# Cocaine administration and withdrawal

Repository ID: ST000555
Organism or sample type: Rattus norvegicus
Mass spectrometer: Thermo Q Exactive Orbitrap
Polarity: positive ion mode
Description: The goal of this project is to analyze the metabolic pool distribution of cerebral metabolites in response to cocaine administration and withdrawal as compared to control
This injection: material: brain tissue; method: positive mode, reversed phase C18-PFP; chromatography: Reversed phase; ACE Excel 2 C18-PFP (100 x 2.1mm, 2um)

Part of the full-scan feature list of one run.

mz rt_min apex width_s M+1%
841.6 3.98 3.6e4 3 -
901.8 3.99 6.4e4 2 -
797.5 3.99 6.4e4 3 -
305.2 3.99 3.8e4 3 -
903.1 3.99 3.7e4 4 -
836.1 3.99 3.6e4 3 -
979.1 3.99 3.5e4 2 -
830.6 3.99 3.1e4 3 -
864.7 3.99 3.0e4 3 -
203.1 4.00 8.1e4 3 -
219.3 4.00 4.8e4 3 -
548.4 4.00 5.1e4 2 -
242.1 4.00 5.0e4 3 -
538.2 4.00 3.7e4 4 -
557.9 4.00 3.4e4 3 -
547.5 4.00 3.1e4 2 -
546.8 4.01 6.2e4 2 -
722.9 4.01 3.2e4 3 63
728.2 4.02 5.4e4 3 -
498.5 4.02 3.9e4 3 -
524.4 4.02 3.5e4 2 -
298.3 4.03 5.0e4 3 -
299.1 4.03 3.4e4 6 -
768.9 4.04 1.1e5 2 -
967.5 4.04 8.6e4 3 36
973.6 4.04 8.2e4 3 54
961.7 4.04 7.6e4 2 -
768.1 4.04 7.5e4 3 -
774.2 4.04 7.1e4 3 67
972.6 4.04 6.6e4 4 -
786.7 4.04 4.5e4 2 -
874.1 4.04 3.7e4 2 -
980.1 4.04 3.5e4 5 -
984.0 4.04 3.0e4 4 -
812.7 4.04 3.0e4 3 61
774.0 4.04 1.3e5 3 -
776.1 4.04 7.3e4 2 -
569.0 4.04 6.6e4 3 58
391.1 4.04 5.9e4 3 26
174.2 4.04 4.8e4 54 -
786.0 4.04 4.6e4 3 -
428.3 4.04 4.2e4 4 -
789.6 4.04 3.3e4 3 -
783.3 4.04 3.2e4 3 68
936.7 4.05 6.2e4 3 -
981.3 4.05 3.9e4 4 -
803.5 4.05 3.3e4 2 -
95.5 4.06 7.1e4 3 -
959.4 4.06 3.1e4 8 -
906.9 4.06 3.1e4 5 -
939.3 4.07 6.0e4 3 -
958.0 4.07 5.3e4 3 43
996.4 4.07 5.1e4 4 55
940.0 4.07 1.3e5 2 60
928.6 4.07 8.0e4 2 45
957.3 4.07 3.7e4 3 -
952.1 4.07 3.5e4 4 -
380.3 4.07 3.2e4 2 -
599.5 4.08 1.4e5 2 25
405.8 4.08 1.2e5 1 -
916.8 4.08 8.2e4 4 -
934.0 4.08 5.1e4 5 -
948.3 4.08 4.7e4 3 -
590.7 4.08 4.0e4 3 -
407.4 4.08 3.0e4 2 -
764.1 4.09 4.3e4 4 -
725.8 4.09 4.0e4 2 -
911.6 4.09 3.3e4 3 -
907.4 4.09 3.2e4 5 -
528.1 4.09 3.0e4 4 -
363.2 4.10 3.4e4 3 -
919.7 4.10 3.3e4 3 -
922.6 4.10 3.0e4 2 -
948.7 4.10 1.2e5 3 48
913.8 4.10 3.2e4 4 -
682.4 4.10 3.1e4 4 -
129.2 4.11 8.2e4 2 -
612.9 4.11 5.5e4 2 -
991.5 4.11 5.1e4 4 -
300.2 4.11 3.6e4 2 -
125.2 4.11 3.5e4 60 -
414.6 4.11 3.2e4 2 -
951.4 4.11 3.0e4 6 -
497.4 4.11 3.0e4 2 -
155.1 4.12 5.5e4 78 -
170.3 4.12 4.6e4 3 -
211.3 4.13 1.1e5 2 -
302.2 4.13 4.7e4 3 -
156.1 4.13 3.6e4 3 -
983.3 4.13 3.3e4 9 -
134.3 4.13 3.0e4 4 -
840.6 4.14 7.7e4 3 -
194.3 4.14 6.9e4 3 -
635.1 4.14 4.2e4 3 -
326.1 4.14 4.1e4 5 -
430.4 4.14 4.0e4 3 -
908.4 4.14 3.7e4 7 -
861.5 4.14 3.1e4 3 72
846.0 4.14 9.2e4 4 -
643.3 4.14 9.0e4 3 36
